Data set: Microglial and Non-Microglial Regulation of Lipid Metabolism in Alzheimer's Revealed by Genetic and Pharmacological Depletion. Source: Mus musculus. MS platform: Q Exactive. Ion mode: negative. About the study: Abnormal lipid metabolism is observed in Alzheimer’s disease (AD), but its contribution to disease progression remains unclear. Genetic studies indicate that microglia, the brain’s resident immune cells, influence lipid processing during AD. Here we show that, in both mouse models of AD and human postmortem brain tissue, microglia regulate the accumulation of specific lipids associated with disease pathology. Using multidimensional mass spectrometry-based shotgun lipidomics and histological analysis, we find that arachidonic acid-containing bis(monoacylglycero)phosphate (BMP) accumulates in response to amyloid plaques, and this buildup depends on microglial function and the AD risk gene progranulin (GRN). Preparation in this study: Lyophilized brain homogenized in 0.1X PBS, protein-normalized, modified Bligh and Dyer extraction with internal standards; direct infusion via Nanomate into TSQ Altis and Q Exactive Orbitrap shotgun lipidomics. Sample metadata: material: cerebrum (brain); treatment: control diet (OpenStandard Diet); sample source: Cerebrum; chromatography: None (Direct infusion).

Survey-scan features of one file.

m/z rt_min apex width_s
793.435 2.84 2.0e4 16
777.509 2.84 2.0e4 7
631.345 2.84 1.8e4 5
623.525 2.84 1.8e4 7
909.423 2.84 1.7e4 3
557.334 2.84 1.7e4 9
902.932 2.84 1.6e4 4
634.946 2.84 1.5e4 6
693.442 2.85 2.8e4 12
710.970 2.85 2.5e4 5
834.947 2.85 2.2e4 9
959.420 2.85 2.1e4 6
610.449 2.85 1.9e4 6
613.538 2.85 1.7e4 10
758.386 2.85 1.6e4 17
846.525 2.85 1.6e4 14
571.350 2.85 1.4e4 6
819.515 2.86 1.7e4 4
973.835 2.86 1.3e4 7
788.522 2.88 2.7e4 14
743.439 2.88 1.8e4 9
825.453 2.88 1.1e4 3
626.444 2.89 1.8e4 2
796.445 2.89 1.3e4 3
959.922 2.90 1.3e4 4
593.285 2.90 1.5e4 8
845.608 2.90 1.1e4 4
812.539 2.91 5.2e4 12
667.942 2.91 2.5e4 4
781.531 2.91 2.1e4 6
678.462 2.92 2.8e4 4
838.539 2.92 2.7e4 6
759.535 2.92 2.5e4 5
624.951 2.92 2.4e4 8
580.961 2.92 2.4e4 18
834.568 2.92 1.9e4 4
623.570 2.92 1.8e4 17
598.335 2.92 1.7e4 4
557.476 2.92 1.5e4 5
929.133 2.93 1.5e4 3
660.446 2.94 3.1e4 7
593.448 2.94 2.9e4 12
655.308 2.94 2.6e4 5
889.482 2.94 2.3e4 3
696.466 2.94 2.3e4 10
901.527 2.94 2.3e4 12
857.571 2.94 2.1e4 6
637.445 2.94 2.0e4 7
676.441 2.94 1.7e4 7
876.428 2.94 1.6e4 5
784.511 2.94 1.4e4 9
802.406 2.95 2.5e4 7
807.548 2.95 2.1e4 4
776.434 2.95 1.9e4 8
722.467 2.95 1.8e4 7
888.847 2.95 1.7e4 12
862.554 2.95 1.7e4 16
836.577 2.95 1.6e4 5
727.526 2.95 1.6e4 3
908.844 2.95 1.4e4 5
610.449 2.96 2.6e4 5
644.473 2.96 2.1e4 7
746.468 2.96 1.9e4 7
621.450 2.96 1.8e4 6
608.950 2.96 1.7e4 9
726.438 2.97 1.9e4 4
560.270 2.97 1.6e4 9
666.441 2.97 1.5e4 5
680.955 2.97 1.6e4 5
594.288 2.98 1.2e4 3
842.503 2.99 1.2e4 5
699.574 3.01 1.8e4 8
711.366 3.02 1.7e4 4
717.455 3.02 1.1e4 4
608.283 3.03 3.9e4 12
678.462 3.03 2.3e4 6
826.548 3.03 1.5e4 7
902.932 3.03 1.3e4 7
857.571 3.03 1.2e4 6
944.821 3.04 2.4e4 28
722.450 3.04 2.0e4 2
787.394 3.04 1.7e4 7
893.619 3.04 1.7e4 3
959.922 3.04 1.6e4 5
929.133 3.04 1.6e4 3
774.496 3.04 1.6e4 7
713.591 3.04 1.5e4 7
818.531 3.04 1.4e4 6
555.439 3.04 1.4e4 5
700.937 3.04 1.4e4 4
796.541 3.04 1.4e4 5
758.468 3.04 1.4e4 4
740.007 3.04 1.3e4 4
871.531 3.04 1.2e4 4
617.945 3.04 2.7e4 15
826.431 3.04 2.1e4 3
845.608 3.04 1.9e4 6
892.643 3.04 1.9e4 5
558.953 3.04 1.8e4 10
939.091 3.04 1.7e4 4
